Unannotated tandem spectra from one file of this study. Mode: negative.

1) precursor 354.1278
mass | Abundance
201.0867 | 100
88.0408 | 43
115.0899 | 18
59.0110 | 9
112.0369 | 9
130.0487 | 9
151.9963 | 9
152.0033 | 9
240.0747 | 9
268.0766 | 9
311.0765 | 9
157.0926 | 4
159.0700 | 4
213.0679 | 4
223.0721 | 4
239.0281 | 4
283.0837 | 4
283.2608 | 4

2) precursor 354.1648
mass | Abundance
201.0884 | 100
88.0367 | 75
59.0088 | 50
61.9877 | 50
115.0822 | 50
133.0173 | 50
99.0044 | 25
159.0716 | 25
223.0698 | 25
296.0512 | 25
297.0636 | 25
297.0781 | 25

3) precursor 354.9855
mass | Abundance
59.0110 | 100
87.9670 | 25
140.9710 | 25
142.9703 | 25
125.9472 | 16
173.0367 | 16
195.9686 | 16
241.0800 | 16
297.1508 | 16
312.0843 | 16
72.9365 | 8
72.9425 | 8
123.9445 | 8
150.0445 | 8
206.0710 | 8
230.9800 | 8
284.0830 | 8

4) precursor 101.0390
mass | Abundance
101.0391 | 100

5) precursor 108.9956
mass | Abundance
76.9674 | 100
60.9744 | 25
59.9642 | 7
75.9602 | 3
90.9806 | 2

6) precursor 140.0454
mass | Abundance
41.9948 | 100
113.9325 | 100
55.0283 | 50

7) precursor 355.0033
mass | Abundance
96.9671 | 100
78.9559 | 43
59.0100 | 19
318.8926 | 14
274.8751 | 14
138.9792 | 10
198.9972 | 8
259.0210 | 7
168.9895 | 6
154.9651 | 3
230.9866 | 3
240.9320 | 3
259.0549 | 3

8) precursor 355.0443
mass | Abundance
59.0122 | 100
318.8827 | 86
274.8752 | 70
78.9559 | 41
143.0460 | 31
80.9606 | 25
129.0173 | 25
225.0147 | 25
42.9971 | 18
138.9727 | 18
198.9418 | 18
258.9172 | 18
85.0235 | 12
96.9699 | 12
154.0496 | 12
162.8901 | 12
165.0640 | 12
181.0223 | 12
198.0365 | 12
198.9537 | 12
214.8986 | 12
220.8545 | 12
230.9781 | 12
238.8699 | 12
254.9121 | 12
255.0600 | 12
318.8451 | 12
41.9957 | 6

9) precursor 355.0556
mass | Abundance
78.9559 | 100
135.9788 | 82
59.0111 | 22
230.9846 | 9
318.8678 | 9
42.9953 | 4
96.9658 | 4
100.0360 | 4
144.8927 | 4
180.9865 | 4
222.0572 | 4
258.9129 | 4
274.8754 | 4

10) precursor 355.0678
mass | Abundance
59.0111 | 100
115.0869 | 40
201.0888 | 40
240.0749 | 40
88.0343 | 20
130.0488 | 20
201.0789 | 20
202.0828 | 20
283.0769 | 20
284.0810 | 20
311.0694 | 20

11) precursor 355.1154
mass | Abundance
59.0110 | 100
166.0097 | 18
121.9967 | 15
61.9856 | 10
80.9606 | 10
133.9884 | 10
165.0025 | 10
189.1008 | 10
318.8924 | 10
41.9956 | 7
134.0452 | 7
166.0188 | 7
230.9864 | 7
240.0724 | 7
60.0143 | 3
83.0083 | 3
105.0134 | 3
123.0045 | 3
132.0853 | 3
215.0403 | 3
230.9736 | 3
256.9611 | 3
258.9102 | 3
258.9463 | 3
274.8726 | 3
312.0992 | 3

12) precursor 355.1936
mass | Abundance
59.0108 | 100
355.1935 | 91
318.8814 | 24
61.9854 | 19
230.9836 | 19
42.9951 | 15
274.8788 | 15
60.9920 | 10
96.9557 | 10
126.8996 | 10
170.0045 | 10
225.0538 | 10
292.2007 | 10
44.9920 | 5
73.0274 | 5
85.0245 | 5
183.0052 | 5
198.9965 | 5
221.1456 | 5
256.9491 | 5
275.8683 | 5
282.9954 | 5
293.1776 | 5
293.1920 | 5
294.9821 | 5
295.1074 | 5
318.8338 | 5

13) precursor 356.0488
mass | Abundance
96.9669 | 100
154.9403 | 48
319.8924 | 48
78.9545 | 36
275.8710 | 36
223.0445 | 24
276.8810 | 24
59.0066 | 12
80.9592 | 12
136.9586 | 12
172.9627 | 12
181.9802 | 12
275.8850 | 12
319.8648 | 12

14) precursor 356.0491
mass | Abundance
61.9866 | 100
59.0098 | 33
134.0402 | 33
45.9894 | 17
60.0121 | 17
70.9432 | 17
72.9388 | 17
83.0466 | 17
87.9656 | 17
89.9638 | 17
92.9220 | 17
110.8902 | 17
115.9945 | 17
117.9992 | 17
136.9881 | 17
151.0549 | 17
151.9771 | 17
159.0255 | 17
160.0356 | 17
176.0281 | 17
283.9102 | 17
301.9219 | 17
356.0541 | 17

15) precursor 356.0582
mass | Abundance
214.0372 | 100
212.0182 | 77
192.0522 | 36
191.0425 | 35
162.0385 | 27
242.0260 | 27
242.0347 | 27
61.9855 | 22
204.0476 | 22
216.0514 | 22
238.0287 | 22
119.0332 | 16
122.0368 | 16
147.0332 | 16
190.0354 | 16
274.0494 | 16
59.0109 | 11
164.0521 | 11
65.9996 | 5
150.0220 | 5
208.0229 | 5
260.0602 | 5
272.0325 | 5
274.0750 | 5
277.9980 | 5

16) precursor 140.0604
mass | Abundance
97.0416 | 100
110.0483 | 100
124.0194 | 100

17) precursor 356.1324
mass | Abundance
172.0934 | 100
130.0872 | 88
89.0217 | 42
59.0100 | 27
61.9835 | 14
178.0709 | 14
41.9957 | 7
45.9896 | 7
161.0422 | 7
161.0493 | 7
173.0093 | 7
190.0321 | 7
194.0352 | 7
284.1047 | 7
284.1189 | 7
310.1100 | 7

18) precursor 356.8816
mass | Abundance
59.0110 | 100
320.8593 | 37
240.8663 | 22
162.8898 | 18
222.8602 | 17
216.9020 | 16
146.8955 | 10
138.0378 | 3
188.9038 | 3
61.9855 | 2
132.0255 | 2
164.8943 | 2
198.9454 | 2
297.0441 | 2

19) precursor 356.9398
mass | Abundance
78.9546 | 100
59.0099 | 76
148.9604 | 50
180.9070 | 24
166.9728 | 10
158.9178 | 8
297.0469 | 5
196.9224 | 3
281.0102 | 3
297.0396 | 3

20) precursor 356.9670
mass | Abundance
96.9656 | 100
59.0109 | 23
168.9874 | 19
78.9545 | 16
168.9965 | 4

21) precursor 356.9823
mass | Abundance
59.0098 | 100
89.9650 | 5
140.9740 | 4
142.9717 | 4
72.9400 | 3
87.9655 | 3
108.9162 | 3
123.9473 | 3
144.9665 | 3
297.0388 | 3

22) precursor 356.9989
mass | Abundance
96.9656 | 100
59.0109 | 23
168.9874 | 19
78.9545 | 16
168.9965 | 4

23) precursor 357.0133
mass | Abundance
59.0099 | 100
61.9866 | 21
257.9245 | 6
149.0048 | 5
42.9961 | 4
340.9789 | 4
138.0544 | 3
165.0403 | 3
89.0202 | 2
276.8812 | 2
297.0418 | 2

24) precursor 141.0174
mass | Abundance
59.0110 | 100

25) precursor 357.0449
mass | Abundance
110.9818 | 100
87.0050 | 36
180.9878 | 34
59.0098 | 31
152.9940 | 30
78.9545 | 16
136.9979 | 9
148.9618 | 4

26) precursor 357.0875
mass | Abundance
59.0108 | 100
61.9854 | 47
147.0432 | 11
165.0508 | 11
174.0176 | 8
313.0906 | 8
339.1051 | 8
148.0469 | 5
173.0086 | 5
175.0259 | 5
190.0158 | 5
217.0297 | 5
297.0388 | 5
60.9897 | 3
85.0232 | 3
103.0526 | 3
119.0422 | 3
143.0975 | 3
145.0256 | 3
146.0258 | 3
160.0318 | 3
161.0148 | 3
162.0204 | 3
165.0580 | 3
166.0563 | 3
176.0092 | 3
189.0115 | 3
190.0236 | 3

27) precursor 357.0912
mass | Abundance
59.0100 | 100
61.9856 | 4
144.0445 | 2
297.0495 | 2

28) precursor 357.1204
mass | Abundance
59.0110 | 100
241.0757 | 28
61.9845 | 15
41.9965 | 5
297.0517 | 2

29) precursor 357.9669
mass | Abundance
96.9670 | 100
59.0099 | 46
61.9855 | 41
78.9558 | 29
183.9959 | 18
60.0132 | 6
154.9702 | 6
174.9410 | 6
234.9093 | 6
258.9282 | 6
298.0559 | 6

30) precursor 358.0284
mass | Abundance
59.0110 | 100
60.0132 | 34
78.9521 | 34
136.9571 | 34
216.8980 | 34

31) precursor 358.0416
mass | Abundance
59.0088 | 100
61.9833 | 80
78.9545 | 80
96.9628 | 80
164.0684 | 40
41.9919 | 20
60.0121 | 20
109.0292 | 20
121.0670 | 20
136.0374 | 20
152.0290 | 20
158.9176 | 20
165.0456 | 20
182.0768 | 20
183.9939 | 20
184.0091 | 20
225.0416 | 20
257.9198 | 20
258.9212 | 20
321.8780 | 20

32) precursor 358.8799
mass | Abundance
59.0110 | 100
61.9866 | 17
112.9847 | 6
68.9917 | 4
44.9940 | 3
259.9158 | 3
61.0151 | 2
259.9090 | 2
274.8726 | 2

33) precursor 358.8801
mass | Abundance
59.0110 | 100
61.9845 | 28
112.9834 | 13
316.0830 | 6
68.9930 | 5
163.9987 | 5
259.9229 | 4
44.9959 | 4
78.9846 | 2
120.0121 | 2
165.0388 | 2

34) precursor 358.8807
mass | Abundance
59.0108 | 100
61.9843 | 52
112.9815 | 20
259.9196 | 8
297.1549 | 8
44.9948 | 6
154.9453 | 6
241.0750 | 6
274.8742 | 6
340.8694 | 6
42.9960 | 4
61.0160 | 4
68.9939 | 4
282.9908 | 4
339.1930 | 4

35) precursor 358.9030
mass | Abundance
59.0110 | 100
158.9248 | 55
208.9245 | 25
78.9546 | 20
148.9603 | 20
112.9818 | 15
68.9918 | 5
96.9643 | 5
166.9709 | 5
242.8804 | 5
282.9938 | 5
312.8878 | 5
312.9101 | 5

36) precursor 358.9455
mass | Abundance
59.0110 | 100
112.9802 | 19
176.9284 | 13
194.9309 | 10
68.9941 | 8
258.9439 | 5
276.8975 | 5
60.0121 | 3
91.0249 | 3
141.0109 | 3
154.0075 | 3
198.9613 | 3
258.9168 | 3
280.9088 | 3
282.9796 | 3
299.0400 | 3

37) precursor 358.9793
mass | Abundance
59.0110 | 100
112.9817 | 6
144.9634 | 6
68.9929 | 5
61.9866 | 4
142.9686 | 4
142.9753 | 4
87.9683 | 3
125.9439 | 3
302.9296 | 3

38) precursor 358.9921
mass | Abundance
59.0110 | 100
61.9855 | 33
342.9636 | 14
255.2298 | 11
282.9866 | 11
112.9817 | 9
205.1575 | 9
213.1782 | 9
269.2537 | 9
297.2400 | 9
299.0375 | 9
150.9877 | 6
266.9656 | 6
297.1481 | 6
299.0230 | 6
299.2050 | 6
358.9961 | 6
60.0121 | 3
68.9940 | 3
73.0264 | 3
94.9768 | 3
108.0397 | 3
116.9196 | 3
124.9837 | 3
125.0936 | 3
143.1028 | 3
152.0290 | 3
154.0789 | 3

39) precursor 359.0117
mass | Abundance
59.0110 | 100
61.9855 | 33
342.9636 | 14
255.2298 | 11
282.9866 | 11
112.9817 | 9
205.1575 | 9
213.1782 | 9
269.2537 | 9
297.2400 | 9
299.0375 | 9
359.0067 | 9
150.9877 | 6
266.9656 | 6
297.1481 | 6
299.0230 | 6
299.2050 | 6
60.0121 | 3
68.9940 | 3
73.0264 | 3
94.9768 | 3
108.0397 | 3
116.9196 | 3
124.9837 | 3
125.0936 | 3
143.1028 | 3
152.0290 | 3
154.0789 | 3

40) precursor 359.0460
mass | Abundance
59.0109 | 100
91.0181 | 27
282.9911 | 25
299.0276 | 22
61.9843 | 15
74.9875 | 5
44.9948 | 4
150.9875 | 2
297.0415 | 2

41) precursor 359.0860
mass | Abundance
59.0110 | 100
61.9844 | 19
316.0775 | 19
112.9833 | 7
68.9941 | 6
273.0751 | 6
163.9984 | 5
245.0763 | 5
301.0475 | 5
78.9832 | 4
89.0202 | 4
150.0565 | 4
197.0247 | 4
232.0473 | 4
259.9203 | 4
41.9947 | 2
94.9796 | 2
120.0119 | 2
148.0593 | 2
154.0233 | 2
155.0226 | 2
244.0319 | 2
258.9192 | 2
258.9282 | 2
297.0492 | 2
297.1532 | 2
297.2475 | 2
299.0450 | 2

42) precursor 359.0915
mass | Abundance
145.0583 | 100
59.0121 | 38
127.0487 | 29
94.9797 | 24
68.9918 | 4
109.0352 | 4
128.0327 | 4
263.0947 | 4
61.9867 | 3
112.9789 | 3

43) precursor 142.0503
mass | Abundance
40.9979 | 100
59.0078 | 100
60.0144 | 100
88.0355 | 100

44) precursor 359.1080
mass | Abundance
59.0121 | 100
112.9788 | 11
44.9940 | 4
61.9845 | 4
68.9906 | 4
72.0014 | 4
136.9883 | 4
137.9819 | 4
191.0388 | 4
299.1930 | 4

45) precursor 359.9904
mass | Abundance
78.9545 | 100
154.9717 | 28
42.0001 | 14
59.0131 | 14
96.9628 | 14
158.9264 | 14
158.9140 | 7
179.9908 | 7
225.9559 | 7
259.9312 | 7

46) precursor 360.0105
mass | Abundance
59.0099 | 100
78.9533 | 50
87.0104 | 50
96.9629 | 50
117.0169 | 50
142.0157 | 50
179.0511 | 50
180.0551 | 50
264.0169 | 50
323.9886 | 50

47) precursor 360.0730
mass | Abundance
176.0360 | 100
46.9940 | 31
61.9857 | 31
89.0217 | 31
59.0111 | 20
60.0133 | 20
98.0201 | 20
110.0308 | 20
128.0312 | 20
269.9731 | 20
61.0152 | 10
187.0576 | 10
197.0861 | 10
197.0940 | 10
198.0919 | 10
251.9617 | 10

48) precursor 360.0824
mass | Abundance
61.9842 | 100
59.0118 | 66
63.9895 | 19
129.0644 | 19
45.9912 | 13
98.0181 | 13
141.0637 | 13
194.0361 | 13
260.9178 | 13
87.0492 | 6
91.0165 | 6
146.9613 | 6
177.9931 | 6
259.0876 | 6
300.0225 | 6

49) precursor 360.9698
mass | Abundance
96.9684 | 100
59.0099 | 40
78.9558 | 32
168.9857 | 16
174.9409 | 16
246.0282 | 8
265.1418 | 8

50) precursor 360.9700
mass | Abundance
96.9682 | 100
78.9556 | 87
265.1481 | 70
59.0109 | 52
198.9174 | 52
42.9961 | 35
282.9602 | 35
138.9755 | 18
222.9855 | 18
240.9291 | 18
280.9977 | 18
342.9604 | 18

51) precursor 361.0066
mass | Abundance
59.0110 | 100
324.9870 | 53
78.9533 | 18
154.9441 | 18
161.0420 | 18
179.0493 | 18
247.0020 | 18
265.0164 | 18
265.1420 | 18
280.9749 | 18
298.9991 | 18
306.9725 | 18
